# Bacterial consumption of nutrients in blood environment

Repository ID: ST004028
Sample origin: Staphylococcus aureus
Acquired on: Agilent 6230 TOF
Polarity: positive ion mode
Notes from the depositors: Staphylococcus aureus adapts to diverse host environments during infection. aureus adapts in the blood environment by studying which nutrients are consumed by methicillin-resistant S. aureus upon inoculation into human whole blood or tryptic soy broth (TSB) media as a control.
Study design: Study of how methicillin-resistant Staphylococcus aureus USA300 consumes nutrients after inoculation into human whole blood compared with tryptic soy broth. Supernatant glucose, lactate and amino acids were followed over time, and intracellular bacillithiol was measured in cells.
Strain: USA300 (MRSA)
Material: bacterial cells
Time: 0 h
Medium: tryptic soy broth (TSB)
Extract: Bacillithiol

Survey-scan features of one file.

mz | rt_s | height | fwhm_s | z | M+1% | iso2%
504.329 | 52 | 5.4e4 | 12 | - | - | -
538.339 | 52 | 5.4e4 | 6 | - | - | -
492.327 | 52 | 4.9e4 | 14 | - | - | -
538.391 | 52 | 4.2e4 | 6 | - | - | -
133.119 | 55 | 7.3e4 | 13 | - | - | -
936.519 | 57 | 2.5e5 | 5 | 1 | 70 | 26
660.429 | 57 | 1.7e5 | 4 | 1 | 47 | -
604.452 | 57 | 1.6e5 | 11 | 1 | 45 | 11
539.324 | 57 | 1.3e5 | 6 | - | - | -
546.340 | 57 | 9.3e4 | 10 | - | - | -
540.329 | 57 | 8.9e4 | 9 | 1 | 30 | -
864.551 | 57 | 7.8e4 | 7 | 1 | 66 | 25
920.658 | 57 | 5.2e4 | 6 | 1 | 68 | -
1058.684 | 57 | 4.0e4 | 5 | 1 | 75 | -
696.349 | 57 | 4.0e4 | 7 | - | - | -
406.258 | 58 | 9.2e6 | 8 | 1 | 35 | 6
894.560 | 58 | 1.1e6 | 4 | 1 | 68 | 22
880.544 | 58 | 6.7e5 | 5 | 1 | 63 | 20
405.250 | 58 | 6.3e5 | 8 | - | - | -
489.317 | 58 | 5.3e5 | 10 | 1 | 32 | -
618.467 | 58 | 3.9e5 | 9 | 1 | 42 | 9
422.253 | 58 | 3.4e5 | 9 | 1 | 34 | 6
447.287 | 58 | 3.2e5 | 7 | 1 | 41 | 9
524.335 | 58 | 2.4e5 | 5 | 1 | 42 | -
547.358 | 58 | 2.1e5 | 9 | - | - | -
531.280 | 58 | 2.0e5 | 8 | 1 | 37 | -
464.300 | 58 | 1.9e5 | 7 | 1 | 39 | -
535.357 | 58 | 1.9e5 | 5 | 1 | 34 | -
892.543 | 58 | 1.7e5 | 6 | 1 | 69 | -
436.247 | 58 | 1.6e5 | 9 | - | - | -
1042.550 | 58 | 1.6e5 | 7 | 1 | 66 | 24
420.273 | 58 | 8.7e4 | 9 | - | - | -
371.320 | 58 | 7.3e4 | 8 | 1 | 30 | -
616.453 | 58 | 6.2e4 | 12 | 1 | 54 | -
523.329 | 58 | 5.4e4 | 6 | - | - | -
1084.698 | 58 | 5.4e4 | 9 | 1 | 83 | 62
172.122 | 58 | 4.9e4 | 10 | - | - | -
878.565 | 58 | 4.7e4 | 5 | 1 | 79 | -
421.269 | 58 | 4.4e4 | 6 | - | - | -
796.531 | 58 | 4.1e4 | 6 | 1 | 62 | -
776.558 | 58 | 4.0e4 | 5 | - | - | -
533.343 | 59 | 2.8e5 | 6 | 1 | 40 | -
475.302 | 59 | 2.0e5 | 5 | - | - | -
288.180 | 59 | 1.5e5 | 8 | - | - | -
521.343 | 59 | 1.1e5 | 6 | 1 | 39 | -
391.291 | 59 | 9.7e4 | 11 | 1 | 29 | -
574.324 | 59 | 9.1e4 | 8 | 1 | 40 | 29
473.325 | 59 | 7.9e4 | 9 | - | - | -
476.318 | 59 | 6.6e4 | 6 | - | - | -
481.323 | 59 | 6.2e4 | 8 | - | - | -
371.106 | 59 | 5.3e4 | 9 | 1 | 37 | -
553.267 | 59 | 4.6e4 | 6 | - | - | -
698.499 | 59 | 4.5e4 | 12 | 1 | 48 | -
838.421 | 59 | 4.4e4 | 5 | - | - | -
579.283 | 59 | 4.3e4 | 7 | - | - | -
516.322 | 59 | 3.9e4 | 5 | - | - | -
637.312 | 60 | 6.7e4 | 7 | 1 | 40 | -
631.146 | 60 | 6.0e4 | 7 | - | - | -
295.290 | 60 | 5.4e4 | 5 | - | - | -
266.287 | 60 | 4.5e4 | 9 | - | - | -
1068.699 | 62 | 3.5e6 | 5 | 1 | 80 | 30
820.459 | 62 | 6.1e5 | 4 | 1 | 58 | 18
1067.689 | 62 | 9.8e4 | 6 | - | - | -
399.301 | 63 | 7.8e4 | 7 | - | - | -
458.260 | 63 | 6.5e4 | 9 | - | - | -
469.320 | 63 | 5.9e4 | 8 | - | - | -
506.347 | 63 | 5.7e4 | 10 | - | - | -
1151.755 | 63 | 5.3e4 | 4 | 1 | 78 | -
696.485 | 63 | 5.3e4 | 11 | 1 | 51 | -
355.295 | 63 | 5.1e4 | 6 | - | - | -
950.621 | 63 | 4.8e4 | 5 | 1 | 80 | -
670.470 | 63 | 4.5e4 | 10 | - | - | -
663.458 | 64 | 2.5e6 | 10 | 1 | 45 | 12
279.164 | 64 | 6.1e5 | 4 | 1 | 18 | -
721.498 | 64 | 3.4e5 | 11 | 1 | 58 | -
723.511 | 64 | 2.8e5 | 11 | 1 | 45 | -
199.174 | 64 | 2.2e5 | 8 | - | - | -
709.503 | 64 | 2.1e5 | 17 | 1 | 47 | 14
259.197 | 64 | 9.6e4 | 9 | 1 | 23 | -
287.233 | 64 | 6.7e4 | 9 | - | - | -
309.247 | 64 | 6.0e4 | 8 | - | - | -
704.481 | 64 | 5.0e4 | 11 | 1 | 49 | -
319.286 | 64 | 4.9e4 | 7 | - | - | -
250.122 | 65 | 6.4e6 | 9 | 1 | 15 | 2
912.565 | 65 | 4.3e5 | 7 | 1 | 60 | 20
266.154 | 65 | 3.6e5 | 9 | - | - | -
170.058 | 65 | 8.8e4 | 9 | - | - | -
439.308 | 65 | 7.3e4 | 9 | - | - | -
81.067 | 65 | 7.2e4 | 8 | - | - | -
305.263 | 65 | 7.1e4 | 4 | - | - | -
377.328 | 65 | 5.9e4 | 15 | 1 | 31 | -
149.024 | 65 | 5.2e4 | 10 | - | - | -
609.163 | 65 | 5.0e4 | 8 | 1 | 39 | -
235.177 | 65 | 5.0e4 | 8 | - | - | -
447.133 | 65 | 4.5e4 | 9 | - | - | -
363.217 | 65 | 4.2e4 | 8 | - | - | -
223.099 | 66 | 2.2e5 | 9 | - | - | -
315.180 | 66 | 9.0e4 | 9 | - | - | -
195.107 | 66 | 9.0e4 | 6 | - | - | -
217.183 | 66 | 6.9e4 | 9 | - | - | -
363.313 | 66 | 6.6e4 | 10 | - | - | -
253.189 | 66 | 6.5e4 | 6 | - | - | -
505.413 | 66 | 6.0e4 | 8 | - | - | -
398.245 | 66 | 4.0e4 | 9 | - | - | -
444.336 | 66 | 3.7e4 | 13 | - | - | -
432.243 | 67 | 2.2e6 | 9 | 1 | 28 | 5
338.346 | 67 | 1.4e6 | 10 | 1 | 26 | 4
415.217 | 67 | 1.1e6 | 9 | 1 | 28 | 5
437.199 | 67 | 9.9e5 | 9 | 1 | 26 | 5
453.173 | 67 | 4.4e5 | 9 | 1 | 27 | 11
282.283 | 67 | 3.6e5 | 10 | - | - | -
267.176 | 67 | 3.1e5 | 8 | - | - | -
846.443 | 67 | 2.2e5 | 9 | 1 | 53 | 17
851.398 | 67 | 1.6e5 | 8 | 1 | 55 | 18
460.276 | 67 | 1.4e5 | 9 | 1 | 32 | -
867.372 | 67 | 1.4e5 | 5 | 1 | 56 | 24
1000.786 | 67 | 1.0e5 | 10 | 1 | 76 | 29
209.186 | 67 | 1.0e5 | 6 | - | - | -
310.314 | 67 | 9.5e4 | 9 | - | - | -
224.106 | 67 | 9.3e4 | 9 | - | - | -
283.280 | 67 | 8.4e4 | 8 | - | - | -
336.328 | 67 | 8.4e4 | 9 | - | - | -
446.260 | 67 | 6.9e4 | 11 | - | - | -
284.297 | 67 | 6.0e4 | 13 | - | - | -
275.259 | 67 | 5.5e4 | 8 | - | - | -
396.334 | 67 | 5.1e4 | 8 | - | - | -
354.340 | 67 | 4.9e4 | 10 | - | - | -
280.268 | 67 | 4.7e4 | 10 | - | - | -
261.242 | 67 | 4.4e4 | 7 | - | - | -
268.184 | 67 | 4.1e4 | 7 | - | - | -
197.155 | 67 | 4.1e4 | 10 | - | - | -
407.336 | 67 | 3.9e4 | 9 | - | - | -
159.154 | 67 | 3.9e4 | 18 | - | - | -
349.153 | 67 | 3.8e4 | 11 | - | - | -
544.367 | 68 | 4.8e5 | 9 | 1 | 35 | 8
1099.638 | 68 | 2.4e5 | 6 | 1 | 74 | 29
1094.682 | 68 | 2.4e5 | 7 | 1 | 71 | 28
535.260 | 68 | 1.1e5 | 9 | - | - | -
163.112 | 68 | 8.3e4 | 7 | - | - | -
256.264 | 68 | 5.3e4 | 10 | - | - | -
1115.613 | 68 | 4.8e4 | 6 | 1 | 74 | -
536.270 | 68 | 4.1e4 | 9 | - | - | -
314.306 | 68 | 3.9e4 | 12 | - | - | -
249.209 | 69 | 1.7e5 | 9 | - | - | -
307.252 | 69 | 6.9e4 | 11 | - | - | -
208.101 | 69 | 6.9e4 | 9 | - | - | -
172.174 | 69 | 5.7e4 | 9 | - | - | -
228.206 | 69 | 5.1e4 | 8 | - | - | -
341.272 | 69 | 4.5e4 | 5 | - | - | -
385.297 | 70 | 6.2e4 | 7 | - | - | -
327.254 | 70 | 5.8e4 | 8 | - | - | -
401.292 | 70 | 5.5e4 | 10 | - | - | -
473.347 | 70 | 3.9e4 | 10 | - | - | -
706.495 | 70 | 3.9e4 | 17 | 1 | 62 | -
680.482 | 71 | 4.0e5 | 16 | 1 | 47 | 12
726.465 | 71 | 3.1e5 | 16 | 1 | 49 | 13
685.438 | 71 | 2.5e5 | 16 | 1 | 45 | 12
743.480 | 71 | 1.8e5 | 16 | 1 | 50 | 17
513.141 | 71 | 9.4e4 | 5 | 1 | 31 | -
371.282 | 71 | 8.2e4 | 8 | 1 | 24 | -
349.299 | 71 | 8.1e4 | 10 | - | - | -
459.333 | 71 | 6.8e4 | 3 | - | - | -
139.114 | 71 | 4.7e4 | 15 | - | - | -
708.513 | 72 | 1.3e5 | 10 | - | - | -
784.540 | 72 | 1.2e5 | 20 | 1 | 49 | 20
429.323 | 72 | 6.9e4 | 10 | 1 | 29 | -
445.318 | 72 | 4.4e4 | 4 | - | - | -
357.267 | 72 | 4.4e4 | 8 | - | - | -
59.050 | 73 | 1.5e7 | 49 | - | - | -
117.091 | 73 | 8.0e6 | 48 | - | - | -
792.608 | 73 | 3.1e6 | 18 | 1 | 54 | 16
100.076 | 73 | 2.1e6 | 48 | - | - | -
88.075 | 73 | 8.1e5 | 48 | - | - | -
105.090 | 73 | 7.7e5 | 48 | - | - | -
75.044 | 73 | 3.7e5 | 47 | - | - | -
133.087 | 73 | 2.5e5 | 47 | - | - | -
89.062 | 73 | 2.4e5 | 47 | - | - | -
147.103 | 73 | 1.8e5 | 47 | - | - | -
121.118 | 73 | 1.7e5 | 60 | - | - | -
143.118 | 73 | 1.6e5 | 32 | - | - | -
75.078 | 73 | 1.4e5 | 47 | - | - | -
271.192 | 73 | 1.2e5 | 8 | 1 | 18 | -
107.106 | 73 | 1.0e5 | 48 | - | - | -
736.544 | 73 | 1.0e5 | 18 | 1 | 54 | 17
83.061 | 73 | 8.6e4 | 45 | - | - | -
109.100 | 73 | 8.4e4 | 11 | - | - | -
415.307 | 73 | 8.0e4 | 4 | - | - | -
148.130 | 73 | 5.8e4 | 29 | - | - | -
133.119 | 74 | 1.1e5 | 28 | - | - | -
113.096 | 74 | 1.0e5 | 11 | - | - | -
701.411 | 74 | 9.8e4 | 10 | 1 | 48 | 19
93.090 | 74 | 3.7e4 | 44 | - | - | -
783.500 | 75 | 8.1e4 | 13 | - | - | -
229.144 | 76 | 1.2e5 | 10 | - | - | -
207.162 | 76 | 1.1e5 | 13 | - | - | -
174.117 | 76 | 8.4e4 | 8 | - | - | -
291.222 | 76 | 6.6e4 | 4 | - | - | -
901.586 | 76 | 4.6e4 | 5 | 1 | 57 | -
224.189 | 76 | 4.3e4 | 14 | - | - | -
279.163 | 76 | 4.1e4 | 50 | - | - | -
192.071 | 77 | 1.8e5 | 4 | - | - | -
183.081 | 77 | 1.4e5 | 5 | - | - | -
145.123 | 77 | 1.1e5 | 5 | - | - | -
127.111 | 77 | 9.0e4 | 12 | - | - | -
218.156 | 77 | 6.1e4 | 6 | - | - | -
915.601 | 77 | 5.3e4 | 6 | 1 | 58 | 32
130.159 | 78 | 8.8e6 | 24 | 1 | 10 | -
102.091 | 78 | 1.0e6 | 48 | 1 | 7 | -
367.243 | 78 | 5.2e5 | 14 | 1 | 26 | 5
295.291 | 78 | 2.0e5 | 4 | 1 | 20 | 37
171.186 | 78 | 2.0e5 | 24 | - | - | -
160.134 | 78 | 1.6e5 | 28 | - | - | -
163.133 | 78 | 1.5e5 | 4 | 1 | 13 | -
516.247 | 78 | 1.0e5 | 23 | 1 | 40 | -
131.106 | 78 | 8.4e4 | 48 | - | - | -
188.201 | 78 | 7.9e4 | 24 | - | - | -
503.358 | 78 | 4.9e4 | 4 | - | - | -
445.318 | 78 | 4.9e4 | 4 | - | - | -
328.289 | 78 | 4.3e4 | 238 | - | - | -
517.371 | 78 | 3.9e4 | 5 | - | - | -
84.080 | 79 | 7.4e5 | 47 | 1 | 7 | -
471.276 | 79 | 1.5e5 | 7 | 1 | 28 | -
116.105 | 79 | 1.1e5 | 28 | - | - | -
73.065 | 79 | 1.0e5 | 47 | - | - | -
178.125 | 79 | 9.1e4 | 24 | - | - | -
544.367 | 79 | 8.8e4 | 6 | 1 | 37 | -
453.262 | 79 | 6.5e4 | 6 | 1 | 25 | -
190.073 | 79 | 5.8e4 | 7 | - | - | -
55.054 | 79 | 4.5e4 | 26 | - | - | -
229.087 | 79 | 4.2e4 | 7 | - | - | -
111.116 | 80 | 9.6e5 | 16 | 1 | 9 | -
129.126 | 80 | 5.6e5 | 14 | - | - | -
170.155 | 80 | 2.0e5 | 15 | - | - | -
187.171 | 80 | 1.2e5 | 16 | - | - | -
69.069 | 80 | 1.0e5 | 18 | - | - | -
186.065 | 80 | 6.8e4 | 7 | - | - | -
929.616 | 80 | 5.7e4 | 11 | 1 | 55 | -
467.174 | 80 | 3.9e4 | 9 | - | - | -
176.095 | 80 | 3.7e4 | 14 | - | - | -
105.042 | 81 | 6.4e5 | 22 | - | - | -
537.398 | 81 | 1.7e5 | 20 | - | - | -
139.073 | 81 | 1.4e5 | 22 | 1 | 10 | -
163.084 | 81 | 1.1e5 | 16 | 1 | 13 | -
79.989 | 81 | 8.7e4 | 19 | - | - | -
493.258 | 81 | 8.6e4 | 7 | - | - | -
1061.492 | 81 | 7.0e4 | 16 | 1 | 69 | 85
1117.555 | 81 | 5.1e4 | 16 | 1 | 71 | 87
750.408 | 81 | 5.1e4 | 13 | 1 | 53 | 59
241.091 | 81 | 5.0e4 | 5 | - | - | -
81.031 | 82 | 2.5e5 | 22 | - | - | -
447.298 | 82 | 1.8e5 | 5 | - | - | -
663.359 | 82 | 1.8e5 | 5 | 1 | 33 | -
425.316 | 82 | 1.0e5 | 7 | 1 | 27 | -
505.339 | 82 | 8.6e4 | 6 | - | - | -
97.005 | 82 | 5.3e4 | 24 | - | - | -
146.077 | 82 | 4.3e4 | 26 | - | - | -
130.051 | 83 | 3.5e5 | 6 | - | - | -
158.083 | 83 | 3.0e5 | 6 | - | - | -
331.213 | 83 | 2.2e5 | 5 | - | - | -
389.255 | 83 | 1.9e5 | 5 | 1 | 21 | -
188.094 | 83 | 1.7e5 | 6 | - | - | -
171.080 | 83 | 6.6e4 | 4 | - | - | -
261.131 | 83 | 4.6e4 | 15 | - | - | -
309.232 | 84 | 1.1e5 | 6 | - | - | -
149.080 | 84 | 5.0e4 | 6 | - | - | -
193.147 | 85 | 4.9e4 | 5 | - | - | -
532.439 | 85 | 4.1e4 | 8 | - | - | -
647.461 | 86 | 3.5e5 | 10 | 1 | 47 | 13
537.536 | 86 | 8.7e4 | 21 | 1 | 37 | -
218.151 | 86 | 3.7e4 | 9 | - | - | -
132.065 | 87 | 7.6e4 | 17 | - | - | -
186.073 | 87 | 6.6e4 | 4 | - | - | -
177.053 | 87 | 5.9e4 | 13 | - | - | -
588.458 | 89 | 8.6e4 | 16 | 1 | 45 | -
453.397 | 89 | 8.4e4 | 11 | 1 | 34 | -
559.520 | 89 | 6.6e4 | 70 | 1 | 40 | -
146.117 | 90 | 8.3e4 | 33 | - | - | -
135.103 | 90 | 7.3e4 | 29 | - | - | -
123.083 | 90 | 5.5e4 | 11 | - | - | -
538.373 | 90 | 5.5e4 | 7 | - | - | -
496.307 | 90 | 5.3e4 | 23 | - | - | -
370.240 | 90 | 4.5e4 | 3 | - | - | -
478.297 | 90 | 3.8e4 | 68 | - | - | -
162.078 | 91 | 9.6e5 | 8 | - | - | -
471.276 | 91 | 3.7e5 | 4 | 1 | 24 | -
170.083 | 91 | 3.7e5 | 7 | - | - | -
493.258 | 91 | 2.6e5 | 4 | 1 | 24 | -
358.238 | 91 | 2.3e5 | 6 | 1 | 22 | -
447.298 | 91 | 1.8e5 | 6 | - | - | -
453.265 | 91 | 1.5e5 | 4 | 1 | 25 | -
425.316 | 91 | 1.2e5 | 5 | - | - | -
505.339 | 91 | 9.3e4 | 5 | - | - | -
513.322 | 91 | 7.0e4 | 5 | 1 | 31 | -
483.356 | 91 | 6.7e4 | 5 | 1 | 37 | -
535.305 | 91 | 5.2e4 | 5 | 1 | 36 | -
448.295 | 91 | 4.7e4 | 4 | - | - | -
500.379 | 91 | 4.0e4 | 5 | 1 | 45 | -
509.235 | 91 | 3.9e4 | 5 | - | - | -
499.306 | 91 | 3.8e4 | 4 | - | - | -
495.305 | 91 | 3.7e4 | 6 | - | - | -
158.082 | 92 | 4.3e5 | 5 | 1 | 9 | -
130.051 | 92 | 4.1e5 | 6 | - | - | -
273.171 | 92 | 2.9e5 | 6 | 1 | 16 | -
389.255 | 92 | 2.3e5 | 6 | 1 | 21 | -
251.188 | 92 | 2.2e5 | 6 | 1 | 16 | -
188.094 | 92 | 2.2e5 | 6 | - | - | -
144.067 | 92 | 1.3e5 | 7 | - | - | -
171.082 | 92 | 9.5e4 | 4 | - | - | -
442.341 | 92 | 7.9e4 | 5 | - | - | -
225.088 | 92 | 7.7e4 | 5 | - | - | -
180.103 | 92 | 6.1e4 | 18 | - | - | -
211.146 | 92 | 5.7e4 | 7 | - | - | -
203.106 | 92 | 5.3e4 | 6 | - | - | -
229.086 | 93 | 8.1e5 | 5 | 1 | 11 | -
148.062 | 93 | 4.1e5 | 6 | 1 | 6 | -
331.213 | 93 | 3.1e5 | 5 | 1 | 17 | -
309.232 | 93 | 1.2e5 | 5 | - | - | -
186.074 | 93 | 7.5e4 | 7 | - | - | -
106.047 | 93 | 6.4e4 | 18 | - | - | -
240.088 | 93 | 5.2e4 | 12 | - | - | -
326.257 | 93 | 4.5e4 | 5 | - | - | -
216.127 | 93 | 3.9e4 | 4 | - | - | -
411.185 | 93 | 3.8e4 | 224 | 1 | 32 | -
663.362 | 94 | 1.7e5 | 5 | 1 | 33 | -
326.136 | 94 | 1.3e5 | 7 | 1 | 17 | -
215.128 | 94 | 6.7e4 | 6 | - | - | -
193.146 | 94 | 5.1e4 | 6 | - | - | -
658.404 | 94 | 4.4e4 | 5 | - | - | -
304.156 | 94 | 3.8e4 | 6 | - | - | -
175.073 | 95 | 2.8e5 | 7 | - | - | -
197.056 | 95 | 1.3e5 | 6 | - | - | -
218.107 | 95 | 1.2e5 | 7 | - | - | -
116.069 | 95 | 9.8e4 | 39 | - | - | -
342.119 | 95 | 5.8e4 | 6 | - | - | -
132.102 | 97 | 7.3e4 | 207 | - | - | -
172.130 | 97 | 4.7e4 | 5 | - | - | -
197.131 | 98 | 6.8e4 | 5 | - | - | -
148.100 | 99 | 1.0e5 | 177 | - | - | -
248.117 | 99 | 7.5e4 | 7 | - | - | -
358.238 | 101 | 1.9e5 | 6 | - | - | -
251.068 | 101 | 8.3e4 | 6 | - | - | -
292.096 | 101 | 4.0e4 | 6 | - | - | -
211.072 | 102 | 7.1e5 | 8 | - | - | -
189.089 | 102 | 4.3e5 | 7 | 1 | 9 | -
227.047 | 102 | 7.9e4 | 7 | - | - | -
252.099 | 102 | 7.4e4 | 8 | - | - | -
133.119 | 103 | 5.0e4 | 6 | - | - | -
326.136 | 105 | 1.2e5 | 7 | - | - | -
342.117 | 105 | 4.6e4 | 6 | - | - | -
304.155 | 105 | 4.5e4 | 7 | - | - | -
175.073 | 106 | 2.7e5 | 7 | 1 | 8 | -
114.091 | 106 | 1.8e5 | 7 | 1 | 12 | -
74.060 | 106 | 1.2e5 | 23 | - | - | -
197.056 | 106 | 7.5e4 | 6 | - | - | -
173.081 | 107 | 8.7e4 | 9 | - | - | -
538.339 | 108 | 4.7e4 | 15 | - | - | -
60.045 | 109 | 1.7e7 | 184 | - | - | -
118.086 | 109 | 6.5e6 | 182 | - | - | -
248.117 | 109 | 7.4e4 | 7 | - | - | -
134.082 | 109 | 6.0e4 | 202 | - | - | -
62.049 | 110 | 5.4e4 | 178 | - | - | -
211.072 | 112 | 7.8e5 | 7 | 1 | 9 | 1
189.089 | 112 | 4.7e5 | 7 | 1 | 9 | -
86.060 | 112 | 9.7e4 | 7 | - | - | -
227.046 | 112 | 8.5e4 | 8 | - | - | -
252.099 | 112 | 8.3e4 | 7 | - | - | -
318.242 | 112 | 3.7e4 | 9 | - | - | -
217.107 | 115 | 1.8e5 | 7 | - | - | -
212.152 | 115 | 5.7e4 | 8 | - | - | -
266.095 | 116 | 4.0e4 | 9 | - | - | -
455.218 | 117 | 7.3e4 | 19 | 1 | 32 | -
338.113 | 118 | 6.6e4 | 10 | - | - | -
360.096 | 118 | 4.6e4 | 8 | - | - | -
168.124 | 118 | 3.9e4 | 8 | - | - | -
151.100 | 118 | 3.8e4 | 5 | - | - | -
61.043 | 121 | 1.5e6 | 8 | - | - | -
119.097 | 121 | 1.1e6 | 4 | - | - | -
298.118 | 122 | 2.7e5 | 7 | 1 | 16 | -
86.060 | 122 | 1.3e5 | 7 | - | - | -
621.387 | 122 | 1.1e5 | 8 | 1 | 37 | 10
599.404 | 122 | 4.5e4 | 8 | - | - | -
320.102 | 122 | 4.1e4 | 7 | - | - | -
538.363 | 124 | 4.1e4 | 8 | - | - | -
217.107 | 127 | 2.0e5 | 7 | 1 | 12 | -
212.152 | 127 | 7.0e4 | 8 | 1 | 15 | -
195.125 | 127 | 4.9e4 | 8 | - | - | -
198.047 | 127 | 4.8e4 | 15 | - | - | -
378.196 | 130 | 1.1e5 | 308 | - | - | -
843.423 | 131 | 4.6e4 | 9 | 1 | 47 | -
244.083 | 132 | 1.1e5 | 7 | - | - | -
285.109 | 132 | 6.7e4 | 7 | - | - | -
222.100 | 133 | 2.2e5 | 9 | - | - | -
465.175 | 133 | 6.3e4 | 6 | - | - | -
204.090 | 133 | 5.1e4 | 13 | 1 | 13 | -
717.470 | 133 | 5.0e4 | 66 | 1 | 43 | -
538.366 | 133 | 3.8e4 | 48 | - | - | -
599.405 | 134 | 4.9e4 | 8 | - | - | -
257.080 | 137 | 4.3e4 | 4 | - | - | -
523.475 | 140 | 7.0e4 | 72 | 1 | 40 | -
261.134 | 141 | 4.5e4 | 30 | - | - | -
